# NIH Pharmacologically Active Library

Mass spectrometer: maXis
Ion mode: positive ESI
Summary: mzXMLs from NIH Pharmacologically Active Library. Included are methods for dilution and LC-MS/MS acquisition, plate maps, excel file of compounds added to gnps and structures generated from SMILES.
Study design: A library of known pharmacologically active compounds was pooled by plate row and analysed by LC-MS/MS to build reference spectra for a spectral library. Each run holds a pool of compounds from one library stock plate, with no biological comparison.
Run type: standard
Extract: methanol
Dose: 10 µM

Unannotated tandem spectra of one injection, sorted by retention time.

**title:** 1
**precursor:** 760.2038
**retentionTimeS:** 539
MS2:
225.0466=1.00
299.0593=0.89
355.0664=0.78
281.0497=0.76
429.0981=0.52
356.0725=0.50
285.0096=0.45
285.1303=0.41
223.0656=0.39
648.4642=0.37
371.1031=0.35
343.0208=0.33
341.0247=0.33
758.0172=0.33
757.5375=0.32
287.0197=0.29
226.0445=0.27
149.0435=0.26
360.0195=0.26
757.4849=0.26
127.1452=0.25
636.9234=0.25
758.4661=0.25
283.0482=0.24
125.0177=0.24
301.3139=0.24
356.3255=0.23
373.0056=0.23
224.0693=0.22
209.0140=0.22
226.9427=0.22
344.0316=0.22
361.0334=0.22
758.4326=0.22
158.9621=0.21
227.0258=0.21

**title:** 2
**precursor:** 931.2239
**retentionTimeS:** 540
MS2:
931.2220=1.00
929.2232=0.80
343.0097=0.10
929.5801=0.07
358.0656=0.07
506.2992=0.07
225.0509=0.07
299.0628=0.06
857.9720=0.06
915.7720=0.06
390.0712=0.06
548.3010=0.06
740.4932=0.06
812.5234=0.05
149.0407=0.05
324.0811=0.05
431.0847=0.05
292.1261=0.05
324.9918=0.05
355.0867=0.05
357.0900=0.05
342.0115=0.05
593.3912=0.05
171.2132=0.05
721.4554=0.05
875.5506=0.05
102.0220=0.05
224.0607=0.05
266.9837=0.05
285.0045=0.05
306.2188=0.05
429.0869=0.05
849.0061=0.05
177.1680=0.04
197.2219=0.04
226.9543=0.04

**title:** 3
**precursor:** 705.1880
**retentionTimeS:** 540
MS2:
705.1858=1.00
226.9483=0.90
357.0692=0.47
287.0064=0.37
343.0245=0.34
158.9653=0.34
702.4229=0.33
359.0695=0.33
281.0403=0.27
268.9922=0.26
361.0261=0.25
227.0389=0.25
355.0694=0.21
701.4191=0.19
183.1060=0.19
225.0455=0.18
301.0543=0.18
456.7498=0.18
135.0427=0.17
301.1688=0.17
224.0667=0.17
285.0161=0.17
285.1068=0.17
223.0648=0.16
134.0269=0.16
151.0432=0.16
284.0558=0.16
156.9823=0.16
176.0333=0.16
421.9229=0.16
211.2047=0.15
307.3098=0.15
630.6851=0.15
342.0133=0.15
362.9001=0.15
530.3906=0.15

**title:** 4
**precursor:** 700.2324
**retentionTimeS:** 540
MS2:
299.0613=1.00
355.0677=1.00
225.0429=0.74
285.0065=0.68
266.9973=0.57
281.0498=0.54
223.0623=0.47
226.9521=0.46
698.4774=0.35
361.0161=0.30
312.2986=0.29
207.0342=0.29
356.0741=0.28
268.9927=0.28
282.0541=0.28
158.9630=0.27
360.0322=0.26
283.0355=0.26
300.0692=0.25
697.4346=0.25
224.0654=0.19
341.0247=0.19
149.0465=0.18
311.2922=0.18
359.0228=0.18
359.8733=0.18
373.0893=0.18
374.0961=0.17
275.1734=0.17
186.9122=0.16
301.0514=0.16
429.0891=0.16
183.1545=0.16
298.1266=0.16
136.1110=0.16
210.2195=0.16

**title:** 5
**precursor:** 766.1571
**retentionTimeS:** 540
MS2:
766.1523=1.00
226.9531=0.70
225.0628=0.52
267.0172=0.35
299.0655=0.32
218.9157=0.27
266.9960=0.27
553.3552=0.27
744.8323=0.26
283.0392=0.24
387.2383=0.24
339.3739=0.24
747.8391=0.24
158.9688=0.23
356.0671=0.23
421.9065=0.23
286.9918=0.23
358.0783=0.23
243.9422=0.23
255.2116=0.22
183.9230=0.22
221.0796=0.22
355.0772=0.22
360.0243=0.21
373.2016=0.21
737.8796=0.20
294.9304=0.20
434.1066=0.20
216.9221=0.19
209.0237=0.19
247.2088=0.19
265.9678=0.19
566.9969=0.19
226.0459=0.18
255.9435=0.18
152.0468=0.18

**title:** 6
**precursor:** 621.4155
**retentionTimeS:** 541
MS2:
621.4185=1.00
340.3586=0.21
619.4180=0.20
574.3856=0.16
575.3638=0.15
112.0471=0.14
527.3560=0.14
129.9926=0.14
539.2601=0.13
477.3473=0.13
147.1177=0.13
239.9004=0.13
556.2383=0.13
158.9660=0.12
225.0539=0.12
619.3689=0.12
385.1887=0.11
467.4112=0.11
599.3842=0.11
170.0978=0.11
207.1030=0.11
236.9563=0.11
309.3329=0.11
432.5157=0.11
311.2898=0.11
411.2717=0.11
619.0433=0.11
619.5666=0.11
183.1761=0.10
216.9213=0.10
242.9620=0.10
310.3231=0.10
466.3404=0.10
578.3228=0.10
509.3760=0.10
619.7120=0.10

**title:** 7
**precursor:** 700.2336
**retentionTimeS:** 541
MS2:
225.0424=1.00
285.0099=0.98
355.0656=0.95
266.9981=0.87
281.0530=0.87
226.9542=0.83
356.0688=0.68
359.0274=0.63
223.0630=0.60
299.0626=0.60
207.0314=0.46
357.0677=0.42
282.0473=0.40
342.0230=0.39
208.0282=0.38
267.9992=0.37
373.0856=0.36
268.9838=0.33
239.0967=0.33
311.2896=0.33
312.2950=0.32
149.0470=0.31
302.0626=0.30
286.0085=0.30
429.0685=0.28
300.0610=0.24
601.3373=0.23
128.8995=0.22
158.9627=0.22
287.0040=0.22
299.1758=0.22
120.9850=0.21
216.9237=0.21
674.1291=0.21
216.2325=0.20
361.0310=0.20

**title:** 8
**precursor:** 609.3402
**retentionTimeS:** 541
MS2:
609.3388=1.00
221.0854=0.13
285.0174=0.12
607.3835=0.12
607.3380=0.11
606.4040=0.10
281.1083=0.10
418.9955=0.09
366.2025=0.07
373.1902=0.07
282.2675=0.07
267.9938=0.07
175.1393=0.07
138.9399=0.06
197.9787=0.06
225.0330=0.06
606.9019=0.06
300.0680=0.06
259.8364=0.06
528.3987=0.06
606.5441=0.06
129.9875=0.06
451.3258=0.05
606.6666=0.05
239.0949=0.05
356.7765=0.05
299.0668=0.05
310.3108=0.05
403.9786=0.05
222.0306=0.05
379.1968=0.05
200.9552=0.05
216.0657=0.05
355.0659=0.05
502.1608=0.05
339.0440=0.05

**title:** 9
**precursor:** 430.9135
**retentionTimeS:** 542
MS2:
311.2901=1.00
158.9645=0.74
429.3110=0.71
213.1704=0.55
340.1664=0.53
129.9871=0.51
150.0971=0.50
428.4441=0.50
331.2758=0.49
229.1329=0.45
387.2579=0.45
371.2549=0.42
108.0759=0.40
219.2015=0.40
169.0482=0.38
310.1250=0.38
248.2050=0.37
399.2004=0.37
165.0533=0.35
168.0766=0.34
179.0087=0.34
226.9478=0.34
258.2156=0.34
428.3617=0.34
114.0979=0.33
128.0580=0.32
312.2878=0.32
240.1256=0.31
135.0011=0.30
184.1147=0.30
387.2893=0.30
135.0519=0.29
216.1242=0.29
306.2154=0.28
411.2193=0.27
428.4039=0.26

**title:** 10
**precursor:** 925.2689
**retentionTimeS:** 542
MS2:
922.0064=1.00
355.0704=0.49
923.0055=0.38
359.0300=0.26
356.0721=0.23
281.0489=0.21
341.0222=0.18
677.9781=0.17
266.9971=0.15
285.0107=0.15
225.0444=0.13
429.0864=0.13
789.9969=0.13
371.1010=0.13
342.0166=0.12
360.0277=0.10
430.0928=0.10
299.0597=0.09
267.9937=0.08
357.0672=0.08
453.9543=0.07
300.0625=0.07
223.0639=0.07
543.9709=0.07
207.0262=0.07
226.9489=0.07
454.9283=0.06
226.0427=0.06
372.1106=0.06
283.0511=0.06
297.0798=0.06
339.0404=0.06
149.0468=0.06
373.1022=0.06
431.0749=0.06
545.9519=0.06

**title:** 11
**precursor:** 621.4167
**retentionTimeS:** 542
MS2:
621.4184=1.00
226.9433=0.20
311.2897=0.17
619.3891=0.17
619.4164=0.16
340.3632=0.15
506.3083=0.14
618.5810=0.14
213.1123=0.14
331.2179=0.14
400.6652=0.14
159.0865=0.13
130.1635=0.12
129.9955=0.12
431.2790=0.12
309.3194=0.12
150.1337=0.11
305.1575=0.11
558.5173=0.11
619.1375=0.11
358.3647=0.11
429.7799=0.10
551.5449=0.10
160.1073=0.10
283.0337=0.10
313.1853=0.10
580.3109=0.10
142.0871=0.10
203.8962=0.10
527.3195=0.10
618.4399=0.10
497.3733=0.10
335.0467=0.09
577.0695=0.09
619.4655=0.09
241.0672=0.09

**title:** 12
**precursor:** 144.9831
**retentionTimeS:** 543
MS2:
131.9627=1.00
123.9718=0.41
103.9568=0.40
105.9513=0.39
133.9579=0.34
104.0484=0.31
121.9682=0.30
116.0366=0.26
104.9844=0.23
131.0621=0.23
133.9764=0.11
103.9945=0.07

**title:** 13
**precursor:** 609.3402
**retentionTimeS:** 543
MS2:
609.3427=1.00
267.0025=0.21
607.3173=0.20
419.0033=0.19
261.0347=0.15
149.0530=0.15
221.1508=0.15
179.1047=0.15
344.9666=0.14
607.3886=0.13
466.3237=0.12
147.9979=0.12
148.1141=0.12
255.2278=0.12
310.8197=0.12
136.0903=0.12
497.3693=0.12
505.3418=0.12
268.0071=0.11
282.2677=0.11
416.0284=0.11
497.1385=0.11
576.8932=0.11
219.1104=0.11
449.9699=0.11
141.0169=0.11
137.0625=0.11
221.0821=0.10
269.1292=0.10
285.0045=0.10
539.3347=0.10
540.2225=0.10
606.8878=0.10
400.9864=0.10
441.2856=0.10
197.9719=0.10

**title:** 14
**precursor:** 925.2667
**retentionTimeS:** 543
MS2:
922.0112=1.00
355.0681=0.41
923.0166=0.41
299.0609=0.19
789.9889=0.17
281.0510=0.16
356.0666=0.16
429.0848=0.14
341.0137=0.12
677.9802=0.12
371.1024=0.11
223.0668=0.10
373.1032=0.10
545.9529=0.09
149.0433=0.09
267.0013=0.09
286.0134=0.09
357.0612=0.09
359.0261=0.08
268.0018=0.08
565.9706=0.08
359.0600=0.07
268.9904=0.07
300.0631=0.07
247.9311=0.06
185.9499=0.06
207.0375=0.05
265.9648=0.05
167.0539=0.05
453.9459=0.05
282.0527=0.05
358.0624=0.05
360.0352=0.05
678.9834=0.05
147.0645=0.05
372.1064=0.05

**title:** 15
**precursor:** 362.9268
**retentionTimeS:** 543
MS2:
106.0045=1.00
266.8127=0.98
361.2380=0.84
125.8358=0.79
229.1813=0.79
139.0691=0.77
268.2972=0.75
217.8659=0.74
185.1155=0.70
186.9995=0.70
272.1250=0.70
184.1203=0.67
184.8908=0.65
115.0311=0.63
138.1224=0.60
360.1531=0.60
245.0858=0.58
360.1985=0.58
318.2178=0.54
158.9636=0.53
348.1270=0.53
346.1394=0.49
312.1721=0.47
226.9561=0.39
300.0062=0.39
318.1752=0.37
247.1371=0.35
295.0832=0.33
160.8210=0.28
252.2508=0.26
105.0823=0.18
215.8436=0.09

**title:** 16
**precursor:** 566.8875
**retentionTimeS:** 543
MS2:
226.9540=1.00
158.9659=0.51
564.3700=0.49
311.3066=0.37
282.2755=0.36
489.2973=0.33
563.3745=0.32
564.2994=0.31
283.2584=0.30
152.1476=0.29
448.3038=0.29
166.0907=0.28
310.3106=0.28
519.3386=0.28
563.8645=0.28
158.9913=0.27
174.1216=0.27
565.0182=0.27
289.1778=0.26
298.3366=0.25
425.2552=0.25
428.4116=0.25
174.0402=0.24
283.2885=0.24
135.0775=0.23
371.2437=0.23
561.2964=0.23
158.8984=0.23
309.1937=0.23
564.4980=0.23
375.2426=0.22
163.1438=0.21
312.3127=0.21
534.4739=0.21
165.8573=0.20
313.1639=0.20

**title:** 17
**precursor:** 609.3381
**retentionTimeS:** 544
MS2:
609.3386=1.00
607.3976=0.12
607.3245=0.12
172.1705=0.11
283.2744=0.11
404.9516=0.11
481.2913=0.11
221.0887=0.11
498.2752=0.11
252.9112=0.11
147.0754=0.10
239.0991=0.10
573.3468=0.10
355.0645=0.10
547.7053=0.10
169.0509=0.10
368.1669=0.10
222.0960=0.10
300.0580=0.10
507.6607=0.10
389.2545=0.09
109.0902=0.09
233.1879=0.09
313.1836=0.09
293.1410=0.09
324.3860=0.09
282.0538=0.09
511.8096=0.09
607.4570=0.09
227.9476=0.09
415.0385=0.09
540.3336=0.09
604.3520=0.09
136.1112=0.08
213.0979=0.08
282.2778=0.08

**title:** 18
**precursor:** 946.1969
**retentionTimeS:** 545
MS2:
226.9507=1.00
553.3970=0.38
946.2047=0.32
943.7074=0.24
407.0972=0.23
347.9231=0.20
709.9022=0.20
944.2448=0.19
113.0947=0.17
265.9720=0.17
366.1343=0.17
352.7993=0.16
362.9266=0.16
129.0714=0.16
281.2254=0.16
465.2138=0.16
474.1788=0.16
777.9471=0.16
199.0796=0.15
366.9078=0.15
639.0908=0.15
527.8183=0.15
720.0616=0.15
401.9167=0.14
430.9141=0.14
535.1045=0.14
598.7856=0.14
437.8847=0.14
501.3811=0.14
540.8009=0.14
555.3896=0.14
270.9836=0.14
399.3320=0.14
293.1664=0.13
304.9423=0.13
872.7035=0.13

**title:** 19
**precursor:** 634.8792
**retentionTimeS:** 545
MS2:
158.9632=1.00
226.9530=0.53
397.2809=0.36
610.0446=0.35
352.2686=0.33
283.2619=0.30
561.6124=0.30
252.8771=0.30
284.2675=0.28
256.1444=0.27
150.9861=0.26
292.9196=0.26
177.1126=0.25
149.0943=0.24
298.1716=0.24
359.9039=0.24
564.0488=0.24
349.1118=0.23
429.2565=0.23
633.3724=0.23
200.9345=0.22
251.1615=0.22
255.8132=0.22
258.1871=0.22
354.3487=0.22
585.4529=0.22
543.3356=0.21
139.9695=0.21
216.9034=0.21
249.1123=0.21
469.1302=0.21
410.8929=0.20
191.1456=0.20
214.0665=0.20
222.0960=0.20
294.9396=0.20

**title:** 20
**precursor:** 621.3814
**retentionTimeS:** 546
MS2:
313.1827=1.00
314.1831=0.74
553.3894=0.64
554.3947=0.46
619.4037=0.38
166.0958=0.30
240.9655=0.30
619.4220=0.30
540.3661=0.28
163.0727=0.27
294.0073=0.26
601.3113=0.26
262.1099=0.25
263.2002=0.25
309.3222=0.25
310.3042=0.24
121.1362=0.23
184.8989=0.22
269.8873=0.22
188.0898=0.22
426.3667=0.22
543.5028=0.22
555.3644=0.21
238.9061=0.21
313.2386=0.21
341.3020=0.21
202.1099=0.20
270.9739=0.20
531.3406=0.20
188.0598=0.20
481.1823=0.20
183.1736=0.19
352.8064=0.19
619.4313=0.19
133.0841=0.19
207.0947=0.19

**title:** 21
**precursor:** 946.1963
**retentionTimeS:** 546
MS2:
226.9501=1.00
553.3902=0.57
554.3948=0.40
242.9313=0.38
313.1732=0.38
314.1904=0.30
313.2047=0.29
179.9154=0.27
168.9242=0.26
943.7233=0.25
286.2105=0.25
498.9064=0.23
401.9335=0.23
453.1166=0.23
831.6113=0.22
488.8573=0.21
421.2574=0.21
886.6407=0.20
124.9889=0.19
300.8446=0.19
508.1332=0.19
762.7288=0.19
881.5987=0.19
942.6311=0.19
158.9637=0.19
541.1331=0.19
155.0558=0.18
521.3409=0.18
707.1529=0.18
722.7614=0.18
943.8536=0.18
472.1225=0.17
498.3465=0.17
530.0843=0.17
625.3143=0.17
761.7507=0.17

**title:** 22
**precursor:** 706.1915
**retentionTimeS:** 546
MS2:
226.9509=1.00
706.1812=0.91
227.0427=0.65
142.8593=0.62
702.4178=0.62
440.3664=0.61
299.0593=0.58
135.1192=0.55
530.4464=0.55
207.0375=0.54
369.1912=0.54
449.3033=0.53
691.4269=0.52
129.9861=0.49
357.0718=0.49
269.0018=0.48
704.4932=0.48
353.1883=0.47
687.6065=0.47
143.1021=0.46
208.0410=0.46
300.0546=0.46
300.0822=0.46
313.1646=0.46
703.4415=0.46
177.1285=0.45
295.9386=0.45
173.0780=0.44
241.1849=0.44
294.9499=0.44
341.0263=0.44
430.8456=0.44
472.2609=0.44
184.8800=0.43
646.3669=0.43
702.6454=0.43

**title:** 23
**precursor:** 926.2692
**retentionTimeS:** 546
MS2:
922.0150=1.00
923.0090=0.61
355.0681=0.34
281.0491=0.27
356.0712=0.24
285.0110=0.20
299.0608=0.18
924.0088=0.17
267.0017=0.16
789.9912=0.16
677.9824=0.16
429.0878=0.15
357.0681=0.15
565.9671=0.15
371.0994=0.14
223.0670=0.13
358.0696=0.12
359.0304=0.12
321.9268=0.12
283.2618=0.11
373.0877=0.11
342.0241=0.11
553.3945=0.11
445.1135=0.10
362.0329=0.10
446.1321=0.09
355.9766=0.09
135.0082=0.09
225.0483=0.09
318.7827=0.09
202.9171=0.09
378.9066=0.08
240.0876=0.08
207.0335=0.08
147.0660=0.08
388.8502=0.08

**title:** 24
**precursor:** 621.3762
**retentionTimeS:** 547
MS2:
313.1815=1.00
555.3958=0.57
314.1814=0.57
553.3892=0.49
554.3951=0.29
315.1716=0.28
619.4373=0.25
253.1050=0.24
212.1228=0.23
616.3530=0.21
336.1189=0.20
136.1181=0.19
312.1720=0.19
327.1701=0.19
619.3262=0.19
225.0899=0.17
264.2182=0.17
121.0617=0.17
216.9151=0.17
225.2213=0.17
467.0202=0.17
154.9170=0.16
204.1124=0.16
307.9700=0.16
308.9452=0.16
340.3539=0.16
177.1232=0.15
432.1892=0.15
463.4871=0.15
229.1331=0.15
263.2019=0.15
118.0001=0.14
157.0248=0.14
358.2897=0.14
398.1516=0.14
520.4459=0.13

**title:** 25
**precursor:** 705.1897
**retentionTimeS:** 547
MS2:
226.9502=1.00
702.4272=0.86
158.9659=0.53
300.0763=0.41
209.0239=0.38
173.0779=0.37
193.0490=0.33
268.9953=0.32
702.8141=0.32
149.9949=0.31
199.1385=0.30
231.9859=0.30
702.1407=0.30
143.0830=0.28
282.0370=0.28
681.4720=0.28
303.0198=0.27
284.0662=0.26
326.9793=0.26
379.2957=0.26
441.2396=0.26
456.7886=0.26
646.3440=0.26
129.9888=0.26
296.1474=0.26
420.3264=0.26
499.3643=0.26
112.0536=0.25
551.3257=0.25
661.4825=0.25
237.1496=0.25
315.9531=0.25
645.3703=0.25
299.0796=0.24
429.7638=0.24

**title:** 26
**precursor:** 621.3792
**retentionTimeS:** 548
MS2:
313.1845=1.00
619.6518=0.63
553.3900=0.59
619.3995=0.53
554.3846=0.50
304.9175=0.48
161.1364=0.44
196.0859=0.40
548.2310=0.40
110.9543=0.38
131.0710=0.38
221.8407=0.38
585.1969=0.38
586.9700=0.38
301.9083=0.37
599.2622=0.37
170.1211=0.36
199.0934=0.36
358.3645=0.36
315.1819=0.34
618.5524=0.33
173.0515=0.33
185.0394=0.33
264.1984=0.33
401.3505=0.33
518.3314=0.33
567.9498=0.33
371.1819=0.31
553.3270=0.31
309.3192=0.30
491.2798=0.29
548.1378=0.29
206.9340=0.29
216.1739=0.29
482.4222=0.29
577.4279=0.29

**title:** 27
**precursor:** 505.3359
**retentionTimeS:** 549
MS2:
505.3322=1.00
166.0981=0.27
236.8367=0.22
111.0395=0.20
199.1130=0.19
503.3192=0.18
134.0223=0.17
240.1501=0.17
336.2826=0.17
292.7863=0.15
391.2158=0.15
348.3642=0.14
502.5219=0.14
467.3170=0.14
465.3222=0.13
502.3435=0.13
459.2457=0.13
286.1360=0.13
351.2640=0.13
458.2695=0.13
375.3463=0.12
484.2950=0.12
489.3142=0.12
121.0637=0.12
222.0186=0.12
252.8768=0.12
145.0992=0.11
503.3366=0.11
261.8389=0.11
401.7773=0.11
423.2115=0.11
439.3221=0.11
381.1913=0.10
184.8915=0.10
340.9265=0.10
386.2206=0.10

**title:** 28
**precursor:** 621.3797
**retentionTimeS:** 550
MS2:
313.1765=1.00
133.0884=0.65
589.8278=0.59
265.1632=0.58
587.7319=0.57
202.9677=0.55
331.9460=0.52
178.0113=0.49
619.5381=0.48
258.9131=0.47
280.0379=0.47
320.1373=0.47
129.9859=0.45
261.1307=0.45
299.1961=0.45
619.4119=0.45
499.7148=0.44
590.6354=0.44
116.9644=0.43
185.1205=0.43
144.0796=0.42
174.0320=0.42
314.1826=0.42
614.6928=0.42
617.2861=0.42
187.0917=0.41
465.2877=0.41
475.3315=0.41
618.4509=0.41
221.1504=0.39
553.3810=0.39
311.3000=0.38
315.1780=0.38
389.1948=0.38
619.7413=0.38
387.3320=0.37

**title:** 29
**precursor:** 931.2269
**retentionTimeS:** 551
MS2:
931.2280=1.00
929.2257=0.86
175.0471=0.43
216.0715=0.36
843.4595=0.28
289.1571=0.28
250.1843=0.27
129.9886=0.26
696.7166=0.26
929.3221=0.26
601.8669=0.25
385.2200=0.23
554.3857=0.23
638.5870=0.23
866.5164=0.23
226.9388=0.22
405.1875=0.22
592.7999=0.22
158.9635=0.22
499.4349=0.22
538.4008=0.22
786.6749=0.22
863.6830=0.22
454.1715=0.21
238.9334=0.20
313.1853=0.20
553.3857=0.20
283.2781=0.20
361.8431=0.20
569.3785=0.20
453.3956=0.19
768.8522=0.19
854.5475=0.19
390.6964=0.19
917.5798=0.19
137.0694=0.18

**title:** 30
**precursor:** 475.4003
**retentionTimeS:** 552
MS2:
121.0141=1.00
153.0039=0.94
171.0160=0.57
427.2625=0.44
392.3071=0.41
139.9999=0.40
210.1272=0.40
137.0136=0.39
172.0163=0.38
383.2147=0.36
300.1507=0.35
175.2236=0.32
347.1766=0.32
442.2221=0.32
119.0400=0.31
205.1115=0.29
340.1406=0.29
223.1232=0.29
391.3055=0.29
122.9953=0.27
150.9982=0.27
326.2740=0.26
356.2541=0.26
118.9944=0.26
252.0451=0.26
123.0105=0.25
154.0016=0.24
473.3468=0.24
138.0077=0.24
311.2581=0.24
459.2501=0.24
122.0116=0.22
254.2523=0.22
182.0545=0.21
430.2792=0.21
331.2395=0.19

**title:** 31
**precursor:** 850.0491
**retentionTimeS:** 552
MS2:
807.9967=1.00
158.9685=0.57
675.9726=0.52
846.5696=0.46
675.9881=0.45
655.9547=0.40
174.1240=0.34
640.6306=0.33
464.2839=0.31
619.7913=0.31
564.9703=0.28
556.8017=0.28
359.9404=0.27
428.2175=0.27
216.1710=0.27
780.4963=0.27
612.7703=0.26
228.9190=0.25
254.9541=0.25
277.9670=0.25
264.1079=0.25
645.0511=0.25
848.4842=0.25
226.9463=0.24
514.3652=0.24
693.9664=0.24
708.5498=0.23
563.9513=0.23
676.0579=0.23
726.9185=0.23
750.3885=0.23
432.9711=0.22
491.1696=0.22
558.2961=0.22
676.9534=0.22
809.0444=0.22

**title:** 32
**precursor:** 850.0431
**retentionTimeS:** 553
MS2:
808.0036=1.00
809.0023=0.70
195.0701=0.29
254.9638=0.27
216.9648=0.25
627.5503=0.25
209.0122=0.23
328.9760=0.23
439.2974=0.23
506.7832=0.22
544.0267=0.22
599.2773=0.22
707.4486=0.22
675.9828=0.21
319.9312=0.21
339.9426=0.20
356.0627=0.20
226.9449=0.19
317.0648=0.19
512.9446=0.19
543.0198=0.19
544.9648=0.19
553.4023=0.19
554.4047=0.19
563.9719=0.19
808.3706=0.19
846.6246=0.19
183.9608=0.18
228.9191=0.18
655.3893=0.18
326.8064=0.17
684.2385=0.17
461.4794=0.17
675.9724=0.17
774.7967=0.17
848.0557=0.17

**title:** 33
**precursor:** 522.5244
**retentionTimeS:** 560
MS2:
433.9402=1.00
367.9828=0.49
167.9371=0.48
250.9357=0.48
320.3972=0.48
350.8200=0.48
163.1130=0.46
371.8951=0.46
366.9604=0.45
336.8593=0.44
360.1222=0.44
223.9383=0.43
246.9395=0.43
520.7944=0.41
245.9389=0.41
321.8952=0.41
353.6926=0.41
350.8722=0.40
228.9097=0.38
396.3419=0.37
153.0299=0.36
177.1148=0.36
214.9201=0.36
320.9247=0.35
140.9197=0.34
198.9416=0.34
386.3180=0.34
339.7586=0.34
395.4759=0.34
247.9427=0.33
254.9094=0.33
339.9347=0.32
503.7805=0.32
267.9609=0.31
324.2205=0.30
384.3607=0.30

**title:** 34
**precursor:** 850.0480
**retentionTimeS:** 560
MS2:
808.0015=1.00
192.0985=0.24
523.9514=0.23
273.1596=0.22
798.2720=0.20
809.0034=0.20
675.9829=0.19
199.9422=0.19
637.8925=0.19
621.8387=0.18
444.9967=0.18
850.0521=0.17
212.9958=0.17
340.9225=0.17
443.1681=0.16
315.8853=0.16
564.8300=0.16
221.9502=0.16
643.2118=0.15
685.7377=0.15
808.2393=0.15
300.8508=0.15
302.0602=0.15
414.4134=0.15
305.2093=0.14
214.9170=0.14
328.0087=0.14
158.9282=0.14
306.2916=0.14
374.9142=0.14
754.2746=0.14
823.1491=0.14
320.9211=0.13
524.0060=0.13
543.7056=0.13
170.9397=0.13

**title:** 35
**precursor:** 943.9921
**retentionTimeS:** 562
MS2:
214.9153=1.00
669.8099=0.86
408.2738=0.62
625.5268=0.55
632.3300=0.50
645.4195=0.50
341.9781=0.47
602.5306=0.47
250.9433=0.46
372.8476=0.46
230.8864=0.45
179.1469=0.43
251.0789=0.43
733.1019=0.42
702.6860=0.41
788.9478=0.41
669.7687=0.40
748.8619=0.39
803.6851=0.38
173.0985=0.37
254.9253=0.37
453.2003=0.37
457.1322=0.37
751.9369=0.37
743.7889=0.35
645.6723=0.33
415.1714=0.32
716.2039=0.31
718.8589=0.31
130.1315=0.30
269.8343=0.29
540.3463=0.29
303.1855=0.28
359.1220=0.28
817.4089=0.27
830.6523=0.27

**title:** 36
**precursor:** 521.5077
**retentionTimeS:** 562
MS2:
247.9288=1.00
453.9575=0.89
425.3512=0.79
288.9640=0.70
174.8942=0.67
320.9211=0.66
325.0309=0.66
452.7978=0.66
250.9035=0.60
179.1070=0.59
319.7919=0.59
384.8603=0.59
111.9733=0.58
134.0222=0.58
151.9715=0.58
254.9761=0.58
249.9575=0.56
493.1383=0.56
105.0658=0.55
200.9566=0.55
257.0684=0.55
183.9606=0.54
361.2751=0.54
455.2066=0.54
177.9767=0.52
433.9499=0.52
437.2051=0.52
463.1434=0.52
380.3017=0.51
321.9381=0.50
365.1516=0.50
406.8675=0.50
448.9521=0.50
454.9391=0.50
339.9294=0.49
341.2276=0.49

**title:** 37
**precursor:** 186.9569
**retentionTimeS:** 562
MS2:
116.9743=1.00
129.0688=0.57
143.9482=0.56
130.9524=0.51
128.0578=0.49
100.9572=0.47
171.0907=0.46
129.9250=0.43
116.0642=0.42
98.9613=0.39
100.9352=0.36
116.9299=0.36
118.9487=0.35
101.9676=0.34
102.9003=0.34
104.9536=0.28
118.9639=0.26
132.9070=0.08

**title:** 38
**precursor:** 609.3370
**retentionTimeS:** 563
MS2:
609.3370=1.00
418.1331=0.38
369.3357=0.37
479.1052=0.33
278.3451=0.32
478.7916=0.32
261.9611=0.30
502.7759=0.30
606.1757=0.30
493.8015=0.30
296.2941=0.29
399.6896=0.29
371.8875=0.29
585.2109=0.28
438.2628=0.28
144.9960=0.26
172.8629=0.26
443.4698=0.25
312.1503=0.25
247.8693=0.24
410.1862=0.24
479.2621=0.24
276.1678=0.24
423.7396=0.24
429.1855=0.24
223.0576=0.23
269.0078=0.23
333.9106=0.23
562.3472=0.23
160.1223=0.22
403.9981=0.22
425.9096=0.22
321.8203=0.22
397.3014=0.21
603.8259=0.21
283.2477=0.21

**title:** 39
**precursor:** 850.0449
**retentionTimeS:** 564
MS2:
807.9946=1.00
675.9778=0.54
809.0104=0.43
451.9427=0.30
830.6866=0.26
563.9714=0.25
264.0753=0.24
826.9451=0.23
482.7672=0.22
717.1949=0.22
752.3517=0.22
599.2666=0.22
104.8924=0.21
537.7816=0.20
723.9855=0.20
730.3077=0.20
245.9304=0.19
624.2133=0.19
681.0706=0.19
398.9812=0.19
656.3313=0.19
497.2928=0.18
632.1548=0.18
673.2501=0.18
745.6248=0.18
810.0082=0.18
438.9631=0.18
493.9961=0.17
638.8781=0.17
474.8281=0.17
573.2217=0.17
587.6159=0.17
641.7185=0.17
411.9456=0.17
503.9458=0.17
588.2288=0.16

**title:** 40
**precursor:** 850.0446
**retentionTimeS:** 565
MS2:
807.9974=1.00
319.9379=0.32
808.9973=0.29
675.9763=0.25
308.9586=0.24
254.8999=0.23
639.8646=0.22
523.9689=0.21
523.7783=0.20
607.9706=0.20
687.8868=0.20
139.0312=0.20
513.2099=0.20
777.8956=0.20
705.4587=0.19
809.9944=0.19
285.0427=0.18
655.9852=0.18
694.0096=0.18
809.6716=0.18
639.6683=0.18
147.1176=0.18
296.9626=0.18
563.9737=0.18
655.9389=0.18
234.9628=0.17
723.3431=0.17
465.4035=0.17
548.7155=0.17
193.9983=0.16
227.9111=0.16
328.8961=0.16
469.9616=0.16
567.8261=0.16
562.6778=0.16
669.7328=0.15
